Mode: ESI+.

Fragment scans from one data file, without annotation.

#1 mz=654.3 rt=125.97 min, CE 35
243.1 5
300.0 5
313.3 12
353.2 5
355.3 10
369.1 16
370.2 7
372.4 5
396.4 6
397.3 7
398.3 8
415.8 6
540.8 8
541.4 27
564.4 6
565.2 6
570.3 5
580.2 5
597.2 80
598.5 9
610.3 6
611.7 4
612.5 6
635.4 30
636.7 11
637.3 18
638.4 22
639.1 100

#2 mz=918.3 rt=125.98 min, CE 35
381.6 4
457.5 5
464.1 4
466.1 3
496.1 3
513.9 7
520.2 8
522.2 8
531.1 5
531.9 5
552.4 4
569.9 12
578.1 5
587.1 8
587.8 6
618.3 6
626.1 3
634.4 6
652.1 6
674.3 83
678.4 13
690.4 19
692.3 9
708.2 29
730.4 100
862.5 5
899.8 4

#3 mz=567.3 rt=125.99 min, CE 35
247.2 6
248.3 6
265.3 5
266.2 6
282.3 98
283.3 84
284.4 100
285.3 82
308.2 5
309.4 15
310.2 75
311.2 48
312.3 4
327.0 23
327.9 48
328.8 24
338.1 7
355.1 3
356.3 4
548.6 3

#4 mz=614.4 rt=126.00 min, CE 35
286.9 3
355.1 5
356.3 7
357.1 24
358.3 9
359.1 12
415.3 100
597.2 14

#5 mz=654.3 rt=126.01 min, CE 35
313.0 9
355.2 6
369.3 11
414.6 3
485.4 3
505.6 3
541.4 25
564.2 3
573.6 7
581.2 4
597.4 56
598.3 6
635.4 20
636.5 8
637.8 20
639.1 100
654.2 41

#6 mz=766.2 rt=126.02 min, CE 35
467.9 6
538.3 19
555.2 4
556.0 4
577.2 4
587.5 4
617.1 22
618.2 36
622.5 5
637.3 8
638.2 4
639.1 4
689.9 5
691.2 89
692.1 100
693.4 6
694.3 13
697.5 4
701.7 14
703.1 10
708.4 5
709.3 6
721.6 4
747.5 20
748.6 8
749.6 5
750.6 10
765.9 38

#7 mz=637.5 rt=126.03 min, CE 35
525.3 100
581.4 12

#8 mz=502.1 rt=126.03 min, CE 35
181.1 4
186.1 4
244.1 6
245.0 4
261.8 6
262.9 5
273.2 3
297.3 4
408.4 4
410.9 3
412.2 4
420.2 3
421.3 4
440.8 5
442.1 16
443.1 9
445.3 7
457.2 5
459.1 3
460.0 6
481.8 3
483.5 7
484.4 16
485.5 12
486.2 31
487.2 9
493.0 4
502.3 100

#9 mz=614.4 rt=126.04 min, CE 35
287.0 4
309.2 3
327.3 4
355.0 5
356.2 9
357.1 28
358.1 15
359.2 21
371.3 4
415.2 100
597.2 18

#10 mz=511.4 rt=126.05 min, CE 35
256.3 100

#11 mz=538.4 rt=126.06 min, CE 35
256.2 63
257.3 27
265.4 4
281.2 17
282.3 100
283.3 49
299.0 4
299.8 13
300.7 6
309.3 3
310.1 21
326.4 8
327.4 18
464.0 7
520.8 10
521.9 5
523.1 6
538.1 4

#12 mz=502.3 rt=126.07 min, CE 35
208.3 10
244.9 7
296.4 7
316.7 7
325.8 9
334.0 8
361.4 8
373.5 7
396.3 8
411.3 8
428.0 13
430.2 12
433.9 8
435.9 8
441.1 25
442.1 16
443.2 11
444.0 12
445.1 16
446.0 23
454.3 12
460.2 8
464.2 8
473.7 12
485.1 82
486.1 100
487.0 31
498.2 7

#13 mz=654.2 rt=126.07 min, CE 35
503.7 3
541.4 6
578.5 3
580.4 4
589.2 4
597.2 23
598.4 4
635.6 7
636.5 17
637.5 9
638.3 19
639.0 100
654.0 43

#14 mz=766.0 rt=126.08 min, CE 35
538.2 8
578.0 5
598.5 3
616.7 5
617.7 16
618.3 7
638.4 3
690.9 19
691.5 100
692.4 20
693.3 5
694.4 3
702.1 4
709.0 4
710.4 3
747.5 8
748.4 4
750.4 5
766.0 18

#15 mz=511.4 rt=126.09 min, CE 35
256.3 100

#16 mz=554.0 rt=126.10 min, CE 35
238.5 22
284.6 22
296.4 49
297.3 31
308.3 27
315.0 29
331.2 20
336.1 26
337.2 34
371.3 37
426.0 71
465.3 37
469.8 42
479.8 93
480.9 49
486.5 26
495.7 33
497.2 32
511.3 32
527.2 32
535.4 100
536.2 38
537.3 25
538.0 53
539.4 24
540.5 28
551.1 26
553.9 56

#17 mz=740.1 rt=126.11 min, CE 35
520.4 10
539.2 25
552.7 11
581.3 59
582.3 91
583.5 11
590.2 15
595.4 11
598.5 11
621.3 69
622.3 21
637.3 47
638.2 11
651.4 25
656.1 11
663.2 18
665.2 10
666.1 10
677.2 13
679.1 10
683.1 10
684.2 13
695.4 100
721.6 29
722.8 25
724.1 30
725.1 14
739.9 99

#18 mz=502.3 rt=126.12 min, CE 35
254.3 8
276.2 7
295.5 8
333.7 11
349.9 8
381.9 8
413.1 12
420.5 6
428.5 39
430.2 8
431.4 13
432.3 10
437.2 10
440.2 13
441.2 25
442.2 10
443.5 21
444.4 13
445.2 12
447.1 7
464.3 24
484.4 60
485.3 63
486.1 70
487.3 27
488.1 8
499.8 12
502.2 100

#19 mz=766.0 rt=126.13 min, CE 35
538.2 6
617.5 22
618.5 5
638.5 3
690.8 12
691.5 100
692.5 11
693.5 4
694.3 3
709.4 6
710.6 3
747.5 7
748.6 4
766.0 13

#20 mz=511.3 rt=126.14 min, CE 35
256.3 100

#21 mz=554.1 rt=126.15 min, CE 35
297.1 26
298.4 18
310.3 28
311.4 39
316.3 24
327.0 29
381.3 18
413.6 18
426.1 51
466.1 34
467.5 19
478.9 32
479.7 45
480.7 27
482.2 29
494.6 41
497.0 18
509.6 27
510.9 18
518.1 38
529.0 18
535.8 56
536.7 50
538.2 38
539.2 78
543.6 22
549.9 25
554.2 100

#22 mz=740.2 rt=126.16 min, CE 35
513.1 9
539.1 32
581.2 44
582.1 58
592.2 12
595.3 21
598.9 8
616.1 12
621.4 83
622.4 18
626.2 11
627.4 10
637.2 50
638.5 13
651.3 31
663.5 18
665.3 25
668.8 12
675.0 8
679.2 9
682.6 8
695.4 100
696.7 17
721.6 38
722.4 14
723.9 31
730.8 12
740.1 97

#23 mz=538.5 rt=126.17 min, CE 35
247.2 4
256.3 63
265.2 3
281.4 8
282.3 100
283.3 6
299.9 6
310.2 4
464.2 4
520.9 7

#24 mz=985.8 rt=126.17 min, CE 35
651.6 13
708.9 24
711.5 12
729.6 13
748.5 16
763.2 12
767.5 14
789.5 14
798.7 12
826.0 11
827.2 12
835.7 13
837.4 14
844.4 13
855.5 16
861.6 17
872.6 18
895.4 15
896.9 28
898.1 16
910.9 23
921.8 16
966.9 21
967.6 28
969.1 61
970.1 64
971.2 18
985.8 100

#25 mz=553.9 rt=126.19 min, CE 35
256.3 35
296.1 33
297.1 21
311.1 28
314.2 32
327.1 25
371.2 23
413.4 22
426.3 27
442.1 42
450.8 24
468.8 26
471.2 43
479.5 23
484.9 26
495.7 20
497.1 65
498.1 27
509.0 44
511.3 27
527.9 23
535.4 22
536.1 77
537.2 32
538.4 31
549.0 31
551.0 22
554.2 100

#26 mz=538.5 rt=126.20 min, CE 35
247.2 5
256.3 53
265.2 4
282.1 100
283.2 7
299.0 3
299.9 7
301.0 3
310.3 6
327.1 6
328.1 3
464.0 4
520.9 8

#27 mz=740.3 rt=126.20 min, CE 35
283.1 32
502.3 20
581.1 62
582.2 62
583.2 22
591.8 20
597.2 27
621.1 92
622.3 58
627.1 20
637.3 56
638.7 21
651.3 28
652.3 23
663.6 65
666.4 22
667.4 29
678.7 31
681.0 20
682.8 23
685.1 24
695.5 100
696.5 36
721.4 83
722.5 72
724.4 56
725.3 22
731.9 25

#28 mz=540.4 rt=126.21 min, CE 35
256.3 68
284.3 100

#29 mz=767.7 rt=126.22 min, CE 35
340.4 7
501.1 11
538.2 16
539.4 17
555.0 8
618.6 16
619.4 16
641.7 7
648.0 7
677.2 7
678.3 9
681.5 7
683.1 8
691.6 12
692.9 100
693.7 50
694.3 18
708.2 10
709.5 7
711.5 16
723.4 18
725.3 9
749.2 11
749.9 9
750.9 18
752.1 30
753.4 7
768.0 45

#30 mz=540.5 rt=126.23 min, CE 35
256.3 100
280.8 20
282.5 33
283.6 18
284.3 74
312.3 37
327.4 21
349.3 20
355.2 25
410.6 20
412.1 24
422.9 21
429.5 27
446.5 18
460.2 51
466.3 83
468.4 58
476.4 36
480.1 22
496.9 24
498.1 26
501.1 26
522.4 53
524.2 27
525.1 34
531.1 20
537.3 17
540.8 20

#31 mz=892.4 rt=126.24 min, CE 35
593.1 12
594.2 23
596.7 6
607.7 23
608.5 26
609.5 6
635.7 62
636.5 100
637.5 28
642.0 6
670.3 7
719.9 6
737.4 6
742.3 8
743.6 9
744.4 10
764.4 12
770.8 6
781.5 5
802.7 7
804.1 9
805.3 5
847.4 6
873.7 20
874.5 13
875.8 19
877.1 12
892.1 66

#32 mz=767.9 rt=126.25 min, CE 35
340.6 17
511.7 21
538.3 16
539.2 40
556.2 14
579.3 15
618.5 28
619.5 37
634.5 15
637.5 13
638.4 10
693.6 100
694.5 13
695.6 15
697.9 11
709.6 11
711.3 31
712.4 13
723.5 28
725.5 12
741.1 11
749.3 37
750.3 19
752.1 33
753.3 13
758.3 17
766.0 11
768.0 96

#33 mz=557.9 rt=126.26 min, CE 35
313.3 11
410.1 3
412.1 4
468.1 9
486.0 11
501.0 8
539.5 5
540.4 5
542.1 100
543.0 21
544.0 3
548.4 4
557.7 11

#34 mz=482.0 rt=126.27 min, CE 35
243.1 15
310.3 20
335.3 24
352.5 21
354.2 18
355.1 42
369.9 27
398.2 31
411.0 21
414.6 37
416.2 15
425.0 100
426.4 25
427.7 13
435.9 15
437.1 26
439.0 13
453.1 13
463.5 18
464.3 54
465.2 25
466.1 13
467.1 18
471.9 20
472.7 36
477.2 26
479.1 35
482.0 25

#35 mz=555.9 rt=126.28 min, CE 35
311.3 12
312.2 12
331.0 15
336.2 13
351.0 16
385.7 13
390.5 10
397.4 17
400.2 15
436.5 10
467.2 12
476.8 13
481.6 14
491.2 11
492.7 11
497.0 17
499.4 25
500.5 21
505.2 16
509.5 12
537.6 41
538.8 35
540.0 58
546.5 14
547.5 12
549.0 32
551.2 11
555.9 100

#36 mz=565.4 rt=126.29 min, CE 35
308.4 14
309.5 9
310.2 100
326.4 7
327.6 86
345.6 3
354.1 6
355.1 4
401.0 4
402.2 10
403.1 11
404.2 5
418.8 5
433.1 4
437.1 3
509.3 14
523.1 3
537.1 3
547.4 4
549.2 5
550.2 6

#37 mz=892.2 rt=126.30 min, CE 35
593.2 11
594.2 20
607.4 13
608.6 33
635.4 24
636.5 100
646.4 9
730.2 15
742.9 20
743.6 25
744.6 9
750.1 14
764.2 11
771.0 11
772.8 14
804.0 10
806.0 11
808.9 12
817.6 19
819.3 10
835.4 13
847.5 10
873.8 13
874.7 13
876.2 18
877.4 12
878.2 12
884.1 11

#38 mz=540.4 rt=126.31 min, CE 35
282.3 24
283.3 24
299.3 26
327.0 27
328.0 34
354.0 59
430.0 23
460.1 74
461.7 22
465.6 31
467.9 29
476.4 33
481.1 22
483.5 58
484.8 26
495.7 100
496.9 70
498.2 31
499.3 32
506.4 22
521.8 52
522.6 54
523.5 34
524.2 44
525.3 72
529.8 21
531.1 21
540.8 34

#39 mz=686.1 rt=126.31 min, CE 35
269.1 4
326.3 4
341.0 10
342.1 8
355.1 10
356.2 15
358.6 23
359.8 22
429.1 42
430.2 100
443.1 4
447.3 10
461.4 4
483.2 4
524.8 5
558.4 8
565.0 4
574.3 5
576.0 4
604.3 5
611.0 7
612.2 4
628.3 4
644.9 6
667.4 39
668.3 9
676.4 4
686.2 25

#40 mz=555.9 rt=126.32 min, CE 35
169.8 29
257.9 26
327.1 28
336.5 27
468.9 27
483.1 33
484.3 45
486.1 52
487.4 39
494.1 34
495.1 35
496.0 49
498.1 28
499.0 93
500.8 44
508.9 31
509.6 25
512.4 63
518.9 35
532.3 31
537.4 100
538.4 43
539.4 96
540.1 86
541.0 70
547.8 48
548.8 32
556.3 65

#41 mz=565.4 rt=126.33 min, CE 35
308.3 10
309.7 33
310.4 100
324.4 3
325.4 6
326.1 3
327.1 35
327.8 58
336.5 3
353.3 5
354.2 9
355.1 10
401.1 8
402.1 18
403.1 9
404.0 6
405.2 4
418.5 5
419.4 5
420.6 5
433.3 4
453.1 8
509.2 28
522.1 3
523.1 8
549.0 8
550.4 11
556.2 5

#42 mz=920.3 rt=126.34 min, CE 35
513.8 11
515.1 9
523.4 10
531.7 15
581.3 14
582.4 13
587.8 10
635.5 16
637.3 40
638.5 92
653.3 10
664.6 14
674.4 39
675.4 86
676.3 28
679.8 12
690.5 10
691.4 16
692.5 12
693.5 13
708.2 20
709.4 38
710.4 10
730.4 35
731.3 100
732.5 23
791.9 17
863.4 15

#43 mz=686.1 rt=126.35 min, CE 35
341.0 13
355.3 5
358.8 6
359.6 8
404.4 6
429.2 23
430.2 18
447.3 11
461.1 12
497.4 5
525.5 5
558.3 16
567.8 9
571.8 7
573.3 7
597.7 12
602.2 6
611.7 11
616.2 5
628.8 7
641.5 7
642.8 6
667.2 100
668.6 23
671.2 9
671.9 5
677.4 11
685.8 37

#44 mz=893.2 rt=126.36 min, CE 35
581.4 14
637.3 100

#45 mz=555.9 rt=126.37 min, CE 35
300.2 20
317.5 22
338.3 20
353.3 21
393.1 24
425.8 19
427.7 19
446.7 17
458.0 23
486.3 21
489.2 19
491.7 29
498.2 34
500.4 41
512.0 27
512.7 16
513.6 46
517.5 26
533.1 21
537.3 42
538.5 100
539.5 23
540.3 65
541.2 28
547.0 18
550.1 26
554.4 27
555.7 86

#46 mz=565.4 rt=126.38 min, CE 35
282.1 9
300.0 14
308.2 13
309.2 8
310.1 100
324.0 7
326.3 14
327.6 78
336.3 9
337.5 8
340.2 9
353.0 18
353.9 26
355.1 25
401.0 27
402.1 20
403.1 22
404.1 8
419.1 8
420.6 12
433.3 16
456.2 9
491.4 8
509.2 41
523.1 11
547.4 9
549.2 7
550.2 19

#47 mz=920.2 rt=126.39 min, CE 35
514.3 12
532.0 8
569.8 7
581.3 8
582.4 11
587.6 8
588.5 8
593.2 7
635.4 9
636.4 10
637.3 30
638.4 53
674.6 45
675.5 56
676.5 8
678.5 8
679.4 13
691.4 18
693.4 10
708.5 20
709.4 24
710.5 8
730.4 28
731.5 100
732.5 17
791.7 7
863.5 9
919.9 16

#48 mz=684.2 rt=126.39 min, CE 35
251.1 7
315.3 8
341.0 16
352.4 6
355.1 11
358.7 51
428.5 10
429.2 100
443.4 6
445.2 7
456.0 6
459.3 7
493.8 6
515.4 6
525.1 9
526.4 12
559.8 6
571.0 6
571.9 7
595.7 9
614.4 8
624.7 8
638.0 9
665.5 30
666.5 24
668.0 7
675.6 8
683.8 36

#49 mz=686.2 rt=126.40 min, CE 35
327.1 5
331.2 7
334.7 8
342.3 9
355.0 11
358.7 10
359.4 8
429.2 26
430.1 33
431.2 17
447.3 11
461.2 11
472.1 8
558.2 44
561.6 8
567.1 7
611.4 8
619.9 5
622.5 11
629.3 6
642.4 6
667.3 100
668.3 19
670.2 11
674.4 9
677.0 5
681.1 10
685.8 34

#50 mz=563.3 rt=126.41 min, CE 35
333.3 8
335.3 42
341.1 4
351.0 5
352.3 19
353.0 100
358.7 3
401.0 30
402.1 23
403.0 21
418.5 14
419.9 6
545.5 4
547.2 4
563.1 35

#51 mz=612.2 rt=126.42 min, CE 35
281.3 17
299.1 21
299.8 24
308.2 25
310.5 16
311.7 23
326.6 22
327.9 31
330.3 36
335.2 25
337.3 19
347.8 15
353.1 45
354.1 17
355.3 17
356.2 28
357.0 27
415.2 16
438.5 18
475.2 16
538.4 25
539.4 15
540.7 20
552.3 14
554.6 16
593.3 29
594.4 49
612.0 100
